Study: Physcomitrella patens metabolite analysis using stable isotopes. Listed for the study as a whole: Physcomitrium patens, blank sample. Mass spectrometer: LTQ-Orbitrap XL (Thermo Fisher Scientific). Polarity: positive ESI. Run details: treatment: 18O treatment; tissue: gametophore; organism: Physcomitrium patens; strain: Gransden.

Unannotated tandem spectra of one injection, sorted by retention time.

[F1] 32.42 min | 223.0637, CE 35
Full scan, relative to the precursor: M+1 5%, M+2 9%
182.9364 3
207.0801 100
208.1018 18
208.9993 9

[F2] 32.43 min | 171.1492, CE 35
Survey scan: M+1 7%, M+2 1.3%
72.0931 16
89.0958 100
130.1451 3
153.1723 5

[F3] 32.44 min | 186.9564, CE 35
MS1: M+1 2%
88.0924 4
97.0446 16
115.0596 30
125.0732 24
129.0377 9
142.9989 24
145.9456 100
163.9637 9
169.1077 2

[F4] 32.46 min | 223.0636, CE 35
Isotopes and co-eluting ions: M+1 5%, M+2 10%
183.0975 2
207.0482 100
208.0809 19
209.0446 9

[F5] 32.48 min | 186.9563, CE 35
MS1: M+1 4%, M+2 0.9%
97.0364 17
115.0275 29
124.9590 26
128.9912 9
138.0701 2
142.0871 2
143.0738 22
145.9534 100
163.8642 10

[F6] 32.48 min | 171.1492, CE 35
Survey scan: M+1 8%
89.1226 100
130.0682 4
153.1517 7

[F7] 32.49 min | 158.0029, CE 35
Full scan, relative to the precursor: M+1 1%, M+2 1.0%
107.0400 25
117.0252 100

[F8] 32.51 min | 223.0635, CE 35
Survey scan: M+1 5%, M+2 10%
207.1004 100
208.0923 17
209.0357 8

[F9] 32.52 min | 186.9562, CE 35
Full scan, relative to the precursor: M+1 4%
88.0092 2
97.0258 15
115.0756 29
125.0633 22
129.0397 11
142.9928 21
146.0176 100
163.9242 9

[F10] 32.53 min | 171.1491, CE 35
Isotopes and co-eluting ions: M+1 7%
72.0861 18
89.1193 100
130.0971 4
153.0037 5

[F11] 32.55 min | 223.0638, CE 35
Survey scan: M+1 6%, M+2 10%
182.9572 2
207.0870 100
208.1328 20
209.0415 8

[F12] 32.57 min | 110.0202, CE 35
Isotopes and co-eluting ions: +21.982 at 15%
95.1318 3
101.1153 4
103.0133 1
104.8984 2
108.0815 3
110.0188 100

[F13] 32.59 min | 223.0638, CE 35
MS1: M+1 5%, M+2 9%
183.0291 3
207.0615 100
208.0940 19
209.0569 9

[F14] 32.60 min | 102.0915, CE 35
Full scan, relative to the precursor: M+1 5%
73.0869 2
84.0437 38
85.1033 100
88.8927 14
98.8548 24

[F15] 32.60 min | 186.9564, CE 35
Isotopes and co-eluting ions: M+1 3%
97.0200 16
114.9950 32
125.0159 23
129.0025 10
142.1680 3
143.0388 23
145.9249 100
164.0112 9
169.1531 2

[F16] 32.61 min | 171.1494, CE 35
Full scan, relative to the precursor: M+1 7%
85.1091 3
92.8752 6
101.1133 36
125.1529 18
129.0923 18
130.0927 68
135.1170 19
141.8334 3
143.1538 55
148.1952 2
150.0735 21
153.1640 100
156.1667 15

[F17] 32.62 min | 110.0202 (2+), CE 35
89.6891 100
98.4516 19

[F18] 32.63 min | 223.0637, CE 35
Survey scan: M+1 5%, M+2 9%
207.0698 100
208.0781 18
209.0184 9

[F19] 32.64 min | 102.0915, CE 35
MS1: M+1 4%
60.1454 42
74.1595 5
81.5823 100
85.1418 2
90.3863 38

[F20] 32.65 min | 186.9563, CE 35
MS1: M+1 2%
97.0392 17
114.9879 28
124.9708 26
128.9920 7
143.0795 20
145.9596 100
163.8602 8
169.1771 3

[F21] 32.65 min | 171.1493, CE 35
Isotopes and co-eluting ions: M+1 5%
72.0937 15
89.1217 100
130.0989 5
153.1287 6

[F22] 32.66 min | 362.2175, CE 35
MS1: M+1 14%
230.2353 3
238.0468 10
256.2225 9
272.1942 100
299.0260 3
306.0997 84

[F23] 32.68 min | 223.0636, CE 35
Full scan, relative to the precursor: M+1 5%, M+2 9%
207.0773 100
208.1095 19
208.9947 9

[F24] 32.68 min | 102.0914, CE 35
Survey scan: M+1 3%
60.1398 35
74.1837 4
81.6696 100
85.0967 2
90.4229 30

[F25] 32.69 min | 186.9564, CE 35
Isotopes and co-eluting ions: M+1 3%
97.1022 15
115.0813 28
124.9710 25
129.0690 8
138.1102 2
143.0872 21
145.9487 100
163.9770 8

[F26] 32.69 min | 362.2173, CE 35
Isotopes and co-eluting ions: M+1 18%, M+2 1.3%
230.1421 3
238.0614 9
256.2129 8
272.1642 100
299.0754 3
306.0877 82
344.1156 3

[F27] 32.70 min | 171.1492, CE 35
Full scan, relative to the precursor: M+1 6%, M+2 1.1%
89.1108 100
130.0827 4
153.1970 5

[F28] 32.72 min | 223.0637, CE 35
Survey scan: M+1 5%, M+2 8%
182.9896 2
207.1206 100
208.1117 17
209.0167 9

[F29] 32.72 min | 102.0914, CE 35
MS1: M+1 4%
60.1527 45
74.1850 4
81.6428 100
85.1841 2
90.3501 37

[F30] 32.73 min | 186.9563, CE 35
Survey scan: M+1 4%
88.0373 3
96.9952 15
115.0896 31
125.0522 24
129.0252 8
138.0930 2
142.9931 24
145.9397 100
163.9335 8
